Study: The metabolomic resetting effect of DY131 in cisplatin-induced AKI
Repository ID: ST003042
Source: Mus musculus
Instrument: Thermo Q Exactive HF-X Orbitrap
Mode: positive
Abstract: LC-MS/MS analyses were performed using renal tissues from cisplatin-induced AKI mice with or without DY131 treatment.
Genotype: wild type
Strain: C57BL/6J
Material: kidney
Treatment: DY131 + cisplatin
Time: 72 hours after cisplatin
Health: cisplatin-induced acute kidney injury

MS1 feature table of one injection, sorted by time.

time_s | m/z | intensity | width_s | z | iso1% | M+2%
529 | 72.0 | 1.3e4 | 7 | - | - | -
529 | 676.2 | 1.3e4 | 8 | - | - | -
530 | 328.7 | 2.4e5 | 4 | - | - | -
530 | 288.3 | 2.1e5 | 10 | 1 | 21 | -
530 | 225.2 | 1.1e5 | 24 | - | - | -
530 | 310.2 | 8.8e4 | 49 | - | - | -
530 | 329.2 | 8.3e4 | 5 | - | - | -
530 | 127.1 | 6.0e4 | 10 | - | - | -
530 | 279.7 | 5.6e4 | 4 | - | - | -
530 | 200.1 | 4.1e4 | 7 | - | - | -
530 | 353.2 | 3.7e4 | 7 | - | - | -
530 | 180.1 | 3.4e4 | 115 | - | - | -
530 | 284.2 | 2.7e4 | 10 | - | - | -
530 | 373.9 | 2.5e4 | 32 | - | - | -
530 | 217.1 | 2.5e4 | 76 | - | - | -
530 | 191.1 | 2.3e4 | 25 | - | - | -
530 | 380.9 | 1.5e4 | 35 | - | - | -
531 | 270.1 | 1.5e4 | 97 | - | - | -
532 | 549.3 | 2.4e4 | 5 | - | - | -
532 | 195.1 | 2.2e4 | 7 | - | - | -
533 | 191.1 | 5.9e4 | 8 | - | - | -
533 | 289.2 | 4.1e4 | 11 | - | - | -
534 | 187.1 | 4.4e4 | 63 | - | - | -
535 | 301.2 | 1.0e5 | 4 | 1 | 15 | -
535 | 278.1 | 2.1e4 | 27 | - | - | -
535 | 213.1 | 2.0e4 | 15 | - | - | -
536 | 145.1 | 2.4e4 | 45 | - | - | -
537 | 320.2 | 3.7e4 | 27 | - | - | -
537 | 325.2 | 3.0e4 | 16 | - | - | -
537 | 278.9 | 1.9e4 | 13 | - | - | -
537 | 299.2 | 1.9e4 | 28 | - | - | -
537 | 267.1 | 1.4e4 | 61 | - | - | -
538 | 976.1 | 8.1e4 | 5 | - | - | -
538 | 878.5 | 7.8e4 | 5 | - | - | -
538 | 976.4 | 6.4e4 | 5 | - | - | -
538 | 209.2 | 6.1e4 | 21 | - | - | -
538 | 878.9 | 5.5e4 | 8 | - | - | -
538 | 976.6 | 4.9e4 | 4 | - | - | -
538 | 990.6 | 4.5e4 | 5 | - | - | -
538 | 975.8 | 2.1e4 | 6 | - | - | -
538 | 810.5 | 1.7e4 | 6 | - | - | -
539 | 878.7 | 7.2e4 | 5 | - | - | -
539 | 799.1 | 5.9e4 | 3 | - | - | -
539 | 74.1 | 5.0e4 | 34 | - | - | -
539 | 976.0 | 4.1e4 | 4 | - | - | -
539 | 879.1 | 3.9e4 | 4 | - | - | -
540 | 891.6 | 4.0e4 | 5 | - | - | -
540 | 990.4 | 3.6e4 | 4 | - | - | -
540 | 817.5 | 2.6e4 | 7 | - | - | -
540 | 351.2 | 1.1e4 | 11 | - | - | -
541 | 218.1 | 8.1e4 | 4 | - | - | -
542 | 165.0 | 2.0e5 | 52 | - | - | -
542 | 236.1 | 6.2e4 | 58 | - | - | -
542 | 941.2 | 1.8e4 | 5 | - | - | -
542 | 439.2 | 1.3e4 | 6 | - | - | -
542 | 215.1 | 1.2e4 | 11 | - | - | -
543 | 434.7 | 1.6e5 | 5 | - | - | -
543 | 435.2 | 7.1e4 | 4 | - | - | -
543 | 325.1 | 2.4e4 | 7 | - | - | -
543 | 242.2 | 2.3e4 | 21 | - | - | -
543 | 433.3 | 9.3e3 | 5 | - | - | -
544 | 118.1 | 1.9e5 | 15 | - | - | -
544 | 379.7 | 2.2e4 | 4 | - | - | -
544 | 311.2 | 1.8e4 | 27 | - | - | -
545 | 312.2 | 4.9e4 | 6 | - | - | -
545 | 198.1 | 1.7e4 | 18 | - | - | -
545 | 297.2 | 8.8e3 | 8 | - | - | -
546 | 258.1 | 1.6e5 | 9 | - | - | -
546 | 144.1 | 1.1e5 | 5 | - | - | -
546 | 491.8 | 1.0e5 | 5 | - | - | -
546 | 292.2 | 1.9e4 | 15 | - | - | -
547 | 165.0 | 2.0e5 | 8 | - | - | -
547 | 428.2 | 3.3e4 | 5 | - | - | -
547 | 244.2 | 2.4e4 | 8 | - | - | -
547 | 135.1 | 1.5e4 | 98 | - | - | -
547 | 385.7 | 1.3e5 | 5 | - | - | -
547 | 427.7 | 9.6e4 | 5 | - | - | -
547 | 386.2 | 5.4e4 | 4 | - | - | -
547 | 289.2 | 4.4e4 | 6 | - | - | -
547 | 196.0 | 2.0e4 | 11 | - | - | -
547 | 105.1 | 1.6e4 | 6 | - | - | -
547 | 420.3 | 1.2e4 | 45 | - | - | -
547 | 275.9 | 9.7e3 | 8 | - | - | -
548 | 193.1 | 7.4e4 | 8 | - | - | -
548 | 157.1 | 5.0e4 | 26 | - | - | -
548 | 224.1 | 4.7e4 | 100 | - | - | -
548 | 325.2 | 3.0e4 | 8 | - | - | -
548 | 195.1 | 2.4e4 | 9 | - | - | -
548 | 430.1 | 1.9e4 | 9 | - | - | -
548 | 230.2 | 1.2e4 | 11 | - | - | -
548 | 684.2 | 1.1e4 | 10 | - | - | -
549 | 258.1 | 1.4e5 | 48 | - | - | -
549 | 214.6 | 2.9e4 | 6 | - | - | -
549 | 485.3 | 2.6e4 | 3 | - | - | -
549 | 309.2 | 1.7e4 | 84 | - | - | -
549 | 279.1 | 1.6e4 | 18 | - | - | -
549 | 297.9 | 1.4e4 | 55 | - | - | -
550 | 179.1 | 8.9e4 | 5 | - | - | -
550 | 178.1 | 1.3e4 | 65 | - | - | -
550 | 327.2 | 1.2e4 | 15 | - | - | -
